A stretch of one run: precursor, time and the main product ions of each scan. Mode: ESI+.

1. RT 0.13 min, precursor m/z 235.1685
[57.0037,11];
[121.0585,9];
[124.9343,13];
[128.8827,27];
[137.0480,15];
[151.0590,11];
[169.2162,10];
[172.9197,10];
[175.0452,11];
[176.0280,20];
[177.0806,11];
[179.0248,100];
[189.1075,18];
[193.1451,22];
[199.0756,19];
[202.7827,17];
[207.0547,18];
[210.9713,7];
[211.9664,7];
[217.0921,90];
[218.1760,17];
[219.1594,10]

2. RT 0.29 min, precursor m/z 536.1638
[96.0295,4];
[147.0656,14];
[149.0451,43];
[168.9475,5];
[223.0656,7];
[281.0510,100];
[299.0619,59];
[326.9633,9];
[341.0182,15];
[344.9761,21];
[359.0309,10];
[384.3570,5];
[395.7842,6];
[415.0366,39];
[422.1977,5]

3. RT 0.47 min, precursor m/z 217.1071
[55.0479,3];
[69.0092,3];
[107.0487,5];
[111.0402,19];
[128.9789,14];
[129.9240,8];
[134.9785,8];
[154.9994,100];
[155.9109,6];
[157.0481,18];
[158.9451,6];
[173.0597,71];
[175.0731,4];
[189.1037,6];
[199.0918,99]

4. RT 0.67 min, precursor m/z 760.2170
[280.9720,54];
[282.0550,45];
[282.9752,31];
[299.0102,15];
[341.1026,13];
[342.8631,12];
[355.0434,11];
[356.1261,18];
[357.0735,12];
[416.9835,13];
[429.1000,22];
[430.1273,11];
[431.0276,41];
[502.5469,15];
[503.2270,18];
[504.1227,38];
[505.1002,100];
[519.2462,8];
[606.5311,10];
[691.4685,8];
[716.3643,9];
[743.0127,35]

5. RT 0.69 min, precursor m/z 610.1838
[135.8857,7];
[149.0464,10];
[221.0844,43];
[239.0940,9];
[245.2960,8];
[266.9982,13];
[281.0519,17];
[285.0107,18];
[299.0652,15];
[355.0699,100];
[374.7679,8];
[400.9841,22];
[415.0385,11];
[437.9085,7];
[464.2859,7];
[475.2815,8];
[556.2998,7];
[576.4500,7];
[585.4328,9]

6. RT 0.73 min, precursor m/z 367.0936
[95.0615,4];
[111.0477,9];
[181.1683,5];
[189.1290,8];
[197.2524,9];
[207.1564,12];
[244.7214,6];
[255.2682,7];
[271.1646,6];
[283.2623,8];
[286.9128,5];
[307.2575,13];
[309.0880,100];
[310.1675,13];
[321.2619,5];
[325.6644,7];
[332.1985,9];
[339.1317,4];
[340.2086,33];
[346.8971,6];
[349.0626,37];
[350.3611,33]

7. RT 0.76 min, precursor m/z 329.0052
[175.0302,11];
[177.0353,3];
[178.1679,3];
[197.0242,3];
[209.2134,3];
[227.2397,6];
[239.1183,3];
[242.2056,3];
[245.0981,3];
[246.9562,4];
[250.9520,36];
[251.8789,8];
[253.0453,100];
[255.2060,7];
[269.1781,8];
[273.1257,4];
[285.2148,3];
[286.9571,4];
[303.0832,4];
[311.2329,15];
[312.3686,4]

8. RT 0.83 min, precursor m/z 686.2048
[268.1663,6];
[280.9974,9];
[295.0979,16];
[341.0637,22];
[341.9530,10];
[342.9919,43];
[351.3431,6];
[355.1898,30];
[355.9882,20];
[356.9676,27];
[415.0053,11];
[429.0490,36];
[430.1292,75];
[431.0005,100];
[432.3069,8];
[506.3604,7];
[511.7935,9];
[587.9902,8];
[624.0427,6];
[642.5104,12];
[667.2339,21];
[669.5795,10]

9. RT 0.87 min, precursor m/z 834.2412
[271.0332,3];
[281.0439,10];
[281.8998,7];
[298.7437,4];
[301.1787,5];
[355.1540,48];
[356.0694,11];
[357.1445,16];
[417.1105,6];
[429.0391,8];
[430.2593,4];
[451.3820,4];
[503.2427,6];
[504.1507,7];
[505.2079,3];
[635.8301,4];
[649.6895,8];
[680.4996,3];
[747.5706,100];
[748.9698,4];
[799.7366,6];
[816.9681,7]

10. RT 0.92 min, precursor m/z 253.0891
[59.0910,9];
[95.0309,10];
[120.9108,6];
[135.0857,5];
[147.0647,7];
[151.0240,7];
[155.0224,3];
[175.0265,9];
[177.0083,3];
[179.1447,10];
[189.1292,8];
[193.0240,3];
[195.0079,11];
[197.1038,6];
[207.1696,6];
[211.0224,22];
[217.1841,29];
[221.0022,4];
[225.0512,4];
[235.1092,100];
[236.0421,15]

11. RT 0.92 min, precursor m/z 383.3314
[111.0880,19];
[163.0749,14];
[177.1226,11];
[181.0154,11];
[197.8115,14];
[212.0219,8];
[236.9674,11];
[253.0638,23];
[261.0626,10];
[275.2733,10];
[281.1414,12];
[285.0659,30];
[287.2379,11];
[297.2268,13];
[308.9600,8];
[320.9378,13];
[322.9052,19];
[327.1973,15];
[338.9359,8];
[355.8167,9];
[364.9972,100];
[366.1012,45]

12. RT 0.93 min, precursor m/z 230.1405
[132.0472,31];
[135.0746,16];
[143.9866,18];
[170.1813,84];
[171.1078,35];
[174.1023,38];
[177.1981,39];
[185.9936,39];
[188.2001,37];
[189.1288,83];
[212.2082,100];
[212.8455,4]

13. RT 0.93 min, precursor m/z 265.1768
[59.0010,5];
[81.1166,7];
[95.1208,6];
[97.0319,6];
[139.1709,11];
[141.0729,5];
[149.1015,5];
[163.0316,4];
[181.1118,4];
[189.0496,3];
[204.8618,5];
[206.0175,100];
[207.1315,20];
[217.0387,4];
[222.9157,15];
[223.7497,7];
[229.2066,7];
[235.1023,4];
[239.1788,4];
[247.2124,69];
[248.1120,5];
[257.0802,12]

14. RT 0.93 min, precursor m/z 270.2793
[79.9987,8];
[97.1037,8];
[113.1236,9];
[121.9618,15];
[128.9391,17];
[136.9214,28];
[145.0087,15];
[150.9527,7];
[164.8405,17];
[169.9361,5];
[185.0311,8];
[192.1137,15];
[207.0320,13];
[210.1350,27];
[211.2451,5];
[217.1430,15];
[227.9918,6];
[229.1193,12];
[234.2549,15];
[235.1367,51];
[247.9388,14];
[253.2482,100]

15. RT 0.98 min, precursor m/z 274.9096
[81.0023,5];
[109.9333,6];
[123.1639,20];
[124.9347,6];
[129.0024,14];
[134.9478,31];
[157.1062,5];
[161.0486,10];
[173.0979,13];
[187.1019,6];
[191.1094,25];
[192.9830,11];
[215.0030,24];
[231.0356,20];
[233.9146,9];
[234.9569,12];
[257.0715,100];
[258.1592,48]

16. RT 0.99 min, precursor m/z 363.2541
[99.0846,17];
[131.1552,11];
[149.0605,8];
[175.1719,7];
[187.0817,13];
[192.1736,8];
[205.9632,6];
[207.1800,8];
[244.1483,7];
[247.2648,34];
[263.1777,6];
[265.1399,6];
[271.2455,7];
[303.0930,27];
[304.0786,9];
[317.1821,6];
[318.9638,8];
[320.1682,9];
[327.0435,6];
[341.3329,8];
[345.1598,100];
[346.1936,30]

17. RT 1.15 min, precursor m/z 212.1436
[102.9023,2];
[122.0460,2];
[133.0847,2];
[153.1388,4];
[212.1434,100]

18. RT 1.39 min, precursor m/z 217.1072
[111.1053,7];
[125.0045,6];
[129.0312,15];
[130.0233,7];
[154.9787,77];
[156.0132,5];
[157.0784,18];
[171.1164,14];
[173.0488,70];
[174.1826,3];
[175.1770,4];
[189.1311,7];
[199.0282,100];
[200.0763,17]

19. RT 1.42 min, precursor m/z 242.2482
[140.9592,1];
[189.9498,1];
[222.0017,1];
[224.8969,10];
[242.2481,100]

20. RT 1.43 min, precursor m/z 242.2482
[123.0068,13];
[126.9786,5];
[143.0178,3];
[169.1764,11];
[173.0411,5];
[179.0846,16];
[183.1243,13];
[196.1518,7];
[197.9702,10];
[200.2444,20];
[200.9792,13];
[202.0058,4];
[206.2517,25];
[206.9449,7];
[207.7644,20];
[223.0855,4];
[224.1764,86];
[225.2251,100];
[226.0333,7]

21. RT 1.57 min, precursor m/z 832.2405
[221.0127,11];
[250.9368,4];
[267.0702,8];
[281.0587,14];
[299.3713,3];
[341.2941,4];
[355.0988,100];
[429.1313,7];
[475.3619,3];
[503.1419,32];
[633.7365,4];
[647.8128,9];
[704.6645,3];
[716.5434,4];
[745.5350,8];
[813.8889,5]

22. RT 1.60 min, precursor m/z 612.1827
[222.0951,7];
[266.9891,4];
[282.1612,5];
[283.0642,9];
[325.3032,4];
[355.0865,40];
[356.1169,39];
[357.0525,100];
[357.9731,9];
[365.9178,10];
[371.9915,12];
[373.2380,4];
[377.7002,7];
[498.7823,4];
[526.8826,13];
[528.0651,4];
[556.3086,6];
[581.5073,7];
[583.6780,11];
[593.9802,6];
[594.8136,13];
[603.6204,10]

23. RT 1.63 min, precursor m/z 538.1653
[281.0654,5];
[283.0301,9];
[424.1886,4];
[437.1840,9];
[453.0159,4];
[474.8681,3];
[490.4616,3];
[494.9007,8];
[505.1137,27];
[507.4914,4];
[517.0643,5];
[517.7269,4];
[520.5360,20];
[521.1616,100];
[523.1158,3]

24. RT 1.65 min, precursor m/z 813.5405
[208.0956,9];
[208.9507,9];
[281.0665,3];
[495.7053,5];
[513.1263,5];
[533.3853,11];
[606.7018,8];
[626.7852,7];
[627.5560,13];
[628.6008,100];
[694.4548,5];
[725.2222,12];
[727.4571,10];
[729.0746,20];
[758.1864,16];
[770.0106,12];
[784.3702,13];
[795.8693,7]

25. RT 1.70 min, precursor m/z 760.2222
[177.0154,10];
[221.1006,19];
[222.1070,10];
[281.0746,59];
[282.1196,37];
[283.1262,26];
[298.8787,17];
[300.2944,10];
[342.0433,15];
[356.0485,10];
[357.0933,21];
[429.1165,26];
[430.2620,13];
[431.2013,29];
[462.1761,12];
[503.1745,49];
[504.1305,46];
[505.1849,100];
[519.1318,10];
[716.7896,13];
[729.7280,11];
[742.0337,12]

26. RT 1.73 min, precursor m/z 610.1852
[102.9161,6];
[105.0792,8];
[149.0465,10];
[221.0843,34];
[239.0963,8];
[267.0009,13];
[281.0504,14];
[285.0081,23];
[294.8497,6];
[299.0653,11];
[334.8000,6];
[335.8928,6];
[346.3696,6];
[348.1652,7];
[355.0703,100];
[366.9311,6];
[382.4348,7];
[400.9868,11];
[428.1788,6];
[483.0591,8];
[494.0338,7];
[607.7005,6]

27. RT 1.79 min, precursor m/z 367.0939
[144.8929,6];
[151.1201,4];
[179.1040,3];
[193.1320,19];
[205.2231,3];
[217.2283,12];
[230.0486,7];
[279.0782,6];
[291.2228,4];
[295.9996,4];
[307.2129,24];
[309.0154,100];
[311.2635,8];
[323.1046,8];
[323.9979,3];
[340.1529,23];
[341.8785,10];
[349.1824,35];
[349.8511,9]

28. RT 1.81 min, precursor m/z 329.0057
[99.0383,6];
[174.9586,8];
[176.9579,9];
[193.1700,4];
[209.1090,9];
[244.9777,8];
[251.0090,69];
[252.1562,5];
[253.0061,100];
[284.1771,7];
[284.9392,9];
[303.0087,4];
[311.2302,29];
[311.9613,3]

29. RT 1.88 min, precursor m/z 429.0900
[209.0237,7];
[271.2821,3];
[319.0023,100];
[320.0671,12];
[341.0515,83];
[342.2663,8];
[353.3438,5];
[358.9846,9];
[368.9167,5];
[370.9987,6];
[383.3499,7];
[385.2502,6];
[401.0712,7];
[402.1106,4];
[403.0093,3];
[410.9819,3]

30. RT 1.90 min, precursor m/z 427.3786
[111.0461,9];
[128.9412,13];
[141.0873,3];
[185.0540,25];
[202.9561,5];
[269.1184,100];
[287.1693,36];
[297.2797,7];
[314.2690,3];
[315.2343,26];
[328.8915,13];
[342.0042,4];
[353.2851,6];
[361.8560,4];
[409.0030,15];
[410.0868,8]

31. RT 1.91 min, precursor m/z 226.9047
[100.1121,7];
[105.0538,4];
[107.8928,4];
[128.9529,8];
[150.8898,4];
[186.9119,100];
[201.9914,5];
[220.2600,5];
[226.9039,53]

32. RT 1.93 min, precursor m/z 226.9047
[107.0983,3];
[136.1766,3];
[138.1048,3];
[166.9500,8];
[169.1298,14];
[181.1751,8];
[183.8232,7];
[185.1223,7];
[191.2332,22];
[198.2343,7];
[209.2627,100];
[210.0369,10];
[210.7857,5]

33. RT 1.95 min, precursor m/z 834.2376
[207.0088,5];
[269.2010,5];
[281.0565,14];
[355.1469,30];
[356.1185,15];
[357.0750,17];
[403.0830,3];
[431.1829,5];
[505.3373,4];
[627.6650,5];
[650.1668,4];
[714.4609,5];
[716.3637,6];
[747.6110,100];
[777.9445,7];
[817.1807,17]

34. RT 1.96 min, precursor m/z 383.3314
[135.1228,7];
[159.0186,11];
[161.0656,6];
[163.1253,7];
[164.8992,6];
[175.2193,24];
[197.0699,5];
[198.0813,9];
[225.2374,11];
[247.2719,17];
[249.1885,8];
[273.0668,6];
[284.8178,26];
[287.9615,8];
[295.0739,8];
[298.0321,7];
[322.8705,25];
[327.2040,13];
[342.8961,6];
[353.3657,11];
[365.1771,100];
[366.1776,23]

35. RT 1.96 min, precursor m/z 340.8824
[123.1207,5];
[169.0695,6];
[179.1718,15];
[205.1112,5];
[206.9263,8];
[218.2030,10];
[225.1389,6];
[248.9122,4];
[253.0779,16];
[280.9725,5];
[285.2453,3];
[295.2299,13];
[296.8430,11];
[298.9207,20];
[313.3210,8];
[321.2622,19];
[322.3501,39];
[323.0528,100];
[325.0681,47];
[326.1162,6];
[328.9343,21];
[332.7817,9]

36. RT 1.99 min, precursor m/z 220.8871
[81.0412,6];
[89.1083,5];
[97.1079,15];
[104.0262,7];
[155.9330,8];
[161.1768,27];
[165.1426,12];
[178.1424,18];
[179.9956,16];
[193.1065,8];
[198.1163,8];
[203.0879,100]

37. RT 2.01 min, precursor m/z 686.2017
[193.9552,9];
[221.1103,5];
[222.1164,7];
[341.0260,14];
[343.1100,16];
[355.3270,19];
[356.2871,5];
[361.0421,8];
[429.1728,27];
[430.2086,37];
[431.1663,100];
[445.1921,6];
[490.9108,5];
[523.4920,10];
[570.1857,6];
[602.0384,11];
[637.7512,10];
[642.1099,7];
[653.4088,6];
[668.2037,13];
[668.9562,14];
[672.3954,23]

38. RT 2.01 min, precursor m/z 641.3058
[275.0818,22];
[285.0860,8];
[337.0893,10];
[364.3474,13];
[365.1393,7];
[407.1905,23];
[442.3898,5];
[495.3974,14];
[514.8195,12];
[517.4042,17];
[524.3156,9];
[558.7949,16];
[559.5654,17];
[577.2884,15];
[579.9359,19];
[587.0782,9];
[597.9539,75];
[609.9728,42];
[619.7818,10];
[622.8998,56];
[624.0368,100];
[633.0154,26]

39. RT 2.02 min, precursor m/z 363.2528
[99.1044,6];
[112.8453,8];
[148.8874,22];
[219.7869,5];
[222.1461,9];
[225.2816,5];
[247.0448,26];
[251.2651,4];
[267.1157,7];
[290.8873,8];
[300.9301,7];
[302.9482,8];
[319.2006,16];
[322.8077,15];
[327.0578,11];
[345.0047,100];
[346.0223,18]

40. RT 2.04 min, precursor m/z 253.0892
[109.0827,13];
[121.1033,25];
[125.1428,8];
[134.9922,9];
[137.1283,21];
[151.0598,15];
[171.0119,11];
[175.1127,16];
[176.9997,15];
[179.1585,8];
[183.0616,16];
[194.1374,23];
[195.1085,9];
[207.2044,61];
[209.9554,9];
[211.0594,27];
[211.8445,11];
[217.1721,87];
[223.0889,8];
[225.1174,22];
[235.1245,100];
[235.7660,22]

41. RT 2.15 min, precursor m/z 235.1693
[95.1175,7];
[105.0897,5];
[128.9154,7];
[137.1649,11];
[151.1698,7];
[157.1503,6];
[161.2107,6];
[175.1785,10];
[179.1025,43];
[180.0988,4];
[192.0813,5];
[193.0901,14];
[199.1992,6];
[207.1821,4];
[208.0086,3];
[217.1129,100];
[218.1473,9]

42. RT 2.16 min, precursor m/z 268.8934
[83.0944,4];
[123.1026,10];
[128.9403,6];
[137.0141,5];
[141.0689,6];
[177.1019,12];
[181.1857,5];
[183.0542,4];
[191.2412,3];
[195.2124,7];
[205.2008,5];
[209.1228,3];
[210.1974,4];
[227.2384,6];
[233.2392,34];
[251.1839,100];
[252.1094,7]

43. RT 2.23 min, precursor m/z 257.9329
[143.1350,15];
[144.1575,12];
[177.1831,26];
[185.1638,27];
[198.9991,9];
[210.9414,14];
[212.7764,8];
[217.9765,29];
[223.0347,23];
[235.0249,13];
[237.9872,8];
[240.2300,39];
[241.1192,100];
[241.7392,23]

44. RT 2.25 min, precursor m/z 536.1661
[97.1183,5];
[133.8454,6];
[134.9497,6];
[147.0655,13];
[149.0446,35];
[220.9586,7];
[221.0852,9];
[281.0510,100];
[299.0616,72];
[309.7303,7];
[326.9709,12];
[341.0179,18];
[344.9749,10];
[359.0296,15];
[365.0786,8];
[415.0367,43];
[517.9635,6]

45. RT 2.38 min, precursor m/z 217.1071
[83.0481,6];
[85.0861,7];
[111.0620,4];
[133.0781,4];
[155.0569,100];
[156.0259,5];
[157.1240,11];
[173.0472,93];
[175.1805,3];
[176.0373,6];
[189.2315,6];
[199.1542,100];
[200.0896,14]

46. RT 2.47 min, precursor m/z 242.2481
[58.0834,4];
[85.0451,12];
[129.9778,14];
[138.0934,6];
[178.1197,3];
[183.1006,11];
[185.1485,10];
[193.1873,4];
[197.9524,11];
[200.9804,10];
[206.1988,21];
[207.1441,6];
[224.1592,29];
[225.1774,100]

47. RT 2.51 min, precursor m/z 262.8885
[142.9385,33];
[164.9204,100];
[262.8877,27]

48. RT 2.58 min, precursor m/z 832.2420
[221.0743,3];
[239.0990,6];
[267.1016,4];
[281.0869,29];
[285.3493,3];
[299.0668,14];
[341.0342,6];
[355.1113,100];
[414.9189,10];
[429.2262,9];
[503.2355,17];
[621.0829,4];
[633.7336,3];
[716.4267,4];
[734.8635,6];
[745.5687,4];
[749.6616,4];
[799.2611,5];
[814.7972,4]

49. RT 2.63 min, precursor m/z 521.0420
[267.3368,17];
[299.1764,18];
[307.2905,14];
[326.7678,11];
[346.3174,47];
[351.1118,28];
[365.1787,12];
[377.2796,13];
[402.3318,11];
[407.0862,16];
[413.2766,16];
[422.8022,100];
[441.0152,21];
[444.3669,31];
[447.1731,20];
[461.1092,25];
[463.2663,27];
[472.4038,34];
[478.0167,27];
[488.8749,36];
[503.5077,89];
[504.3828,18]

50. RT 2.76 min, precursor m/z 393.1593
[115.1370,4];
[149.9137,8];
[151.0556,5];
[155.0221,5];
[261.1046,4];
[266.1169,6];
[281.3021,3];
[282.1619,3];
[285.2921,3];
[290.2192,8];
[313.0985,5];
[330.2445,4];
[333.2242,12];
[335.0373,4];
[337.0797,49];
[347.2609,21];
[348.2080,18];
[357.2706,7];
[361.1455,8];
[375.2720,100];
[376.2918,13];
[384.9627,19]

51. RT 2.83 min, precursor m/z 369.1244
[116.0169,3];
[159.9848,26];
[160.9774,20];
[161.9937,100];
[208.0381,15];
[209.0266,3];
[210.1305,4];
[233.9872,4];
[337.1056,20];
[351.2724,4]

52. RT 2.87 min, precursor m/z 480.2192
[111.0315,3];
[195.1101,3];
[218.0724,7];
[253.1661,3];
[263.0262,100];
[267.0832,4];
[308.2293,4];
[339.3081,5];
[392.2554,3];
[406.3658,3];
[417.2074,8];
[424.2101,5];
[433.1025,14];
[434.5031,26];
[435.2759,100];
[436.2667,4];
[448.3318,7];
[457.3407,3];
[462.2126,15];
[463.1930,12];
[472.3009,14]

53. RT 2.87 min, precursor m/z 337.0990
[91.0539,6];
[160.0425,8];
[162.0389,18];
[176.0701,14];
[177.0739,4];
[191.0642,6];
[219.0591,22];
[309.0224,4];
[320.7068,4];
[337.1025,100]

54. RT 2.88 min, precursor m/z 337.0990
[136.0161,5];
[159.9961,34];
[161.1626,34];
[161.9716,86];
[176.0665,64];
[177.1002,13];
[178.0001,14];
[199.0761,7];
[217.0358,5];
[218.1968,19];
[219.0976,100];
[235.1976,19];
[253.0628,5];
[263.3271,5];
[277.0620,6];
[279.2346,12];
[291.3109,15];
[295.3246,11];
[301.1982,7];
[304.9026,6];
[309.1160,14];
[319.2342,74]

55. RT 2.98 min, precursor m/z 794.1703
[350.0126,37];
[428.1583,14];
[429.1221,100];
[523.5742,13];
[606.5900,20];
[607.5812,26];
[608.7983,48];
[609.7956,18];
[624.9073,12];
[652.4766,11];
[653.6777,27];
[696.6844,26];
[716.2757,12];
[719.5099,18];
[720.3245,90];
[731.4641,20];
[738.2652,14];
[749.4894,36];
[759.7656,15];
[771.8350,14];
[776.7361,63];
[777.6779,18]

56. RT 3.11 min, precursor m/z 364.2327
[97.0523,15];
[99.0195,6];
[101.0550,9];
[109.0677,7];
[113.0491,9];
[114.9998,21];
[123.0988,17];
[125.0553,8];
[143.0514,6];
[155.0697,11];
[156.9800,9];
[169.0250,14];
[183.1394,6];
[251.1934,9];
[290.1455,25];
[301.1551,100];
[307.2881,7];
[308.1143,18];
[319.2404,19];
[332.1822,6];
[346.2911,69];
[347.3283,10]

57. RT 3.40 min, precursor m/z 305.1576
[87.9920,4];
[112.1238,18];
[132.0134,5];
[137.0021,8];
[160.0868,7];
[164.8887,12];
[179.0765,4];
[185.1648,4];
[201.2451,10];
[216.8385,16];
[223.0235,7];
[224.1543,4];
[225.0564,5];
[261.0816,8];
[262.2426,9];
[263.2748,15];
[270.2579,7];
[273.1378,9];
[273.9912,4];
[274.8232,6];
[287.2355,100];
[288.0118,16]

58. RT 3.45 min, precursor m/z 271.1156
[82.9814,9];
[95.0114,32];
[137.0465,14];
[140.1133,4];
[159.2071,11];
[161.0429,10];
[171.0205,18];
[180.9124,21];
[190.9337,8];
[197.0535,9];
[211.2252,19];
[228.0109,9];
[235.2250,36];
[238.9532,22];
[239.8723,8];
[241.0928,37];
[251.1383,18];
[253.2005,100];
[254.1289,49]

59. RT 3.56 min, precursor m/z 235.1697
[120.9480,4];
[123.0364,11];
[131.1695,7];
[137.9353,4];
[141.0869,4];
[145.0060,3];
[151.1431,10];
[153.1414,6];
[161.1935,24];
[165.0362,3];
[179.1469,86];
[180.2298,18];
[187.1392,4];
[191.2169,13];
[193.1267,9];
[203.0405,6];
[205.0909,5];
[207.1267,8];
[208.0873,3];
[217.1911,100]

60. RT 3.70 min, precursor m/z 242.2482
[116.9547,1];
[126.9737,1];
[176.1147,1];
[191.9906,1];
[225.1850,1];
[242.2480,100]

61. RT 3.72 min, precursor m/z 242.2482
[135.0860,12];
[136.0875,4];
[140.1005,4];
[156.1217,5];
[164.1143,5];
[170.0991,5];
[182.0421,6];
[183.1504,3];
[185.1036,5];
[196.1915,12];
[197.1779,34];
[200.1357,15];
[201.0069,6];
[201.9376,5];
[206.1987,11];
[210.1566,3];
[212.1701,4];
[224.1669,29];
[225.1205,51];
[226.1498,33];
[229.0004,5];
[242.2472,100]

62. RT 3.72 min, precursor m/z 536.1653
[106.9650,6];
[116.9678,7];
[147.0654,15];
[149.0449,45];
[186.9972,6];
[221.0828,17];
[223.0639,12];
[245.2592,7];
[281.0510,100];
[299.0623,57];
[324.3861,6];
[325.0659,7];
[326.9631,10];
[341.0185,14];
[344.9757,13];
[352.8770,8];
[359.0243,12];
[393.4316,6];
[415.0369,45]

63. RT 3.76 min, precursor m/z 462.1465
[124.8758,4];
[295.2994,4];
[301.1689,4];
[306.8513,3];
[314.2176,3];
[339.2601,3];
[346.1806,4];
[366.0148,3];
[367.3945,3];
[376.0561,5];
[379.2180,6];
[395.3117,30];
[417.4921,6];
[418.3417,3];
[429.2913,3];
[444.2638,28];
[445.2658,100];
[453.3688,13]

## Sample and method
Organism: Homo sapiens
Acquired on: LTQ Orbitrap Velos
Sample: treatment: MERS-CoV delta35 mutant infection; time: 0 hours; method: lipidomics, positive mode; material: Calu-3 2B4 cells
Study: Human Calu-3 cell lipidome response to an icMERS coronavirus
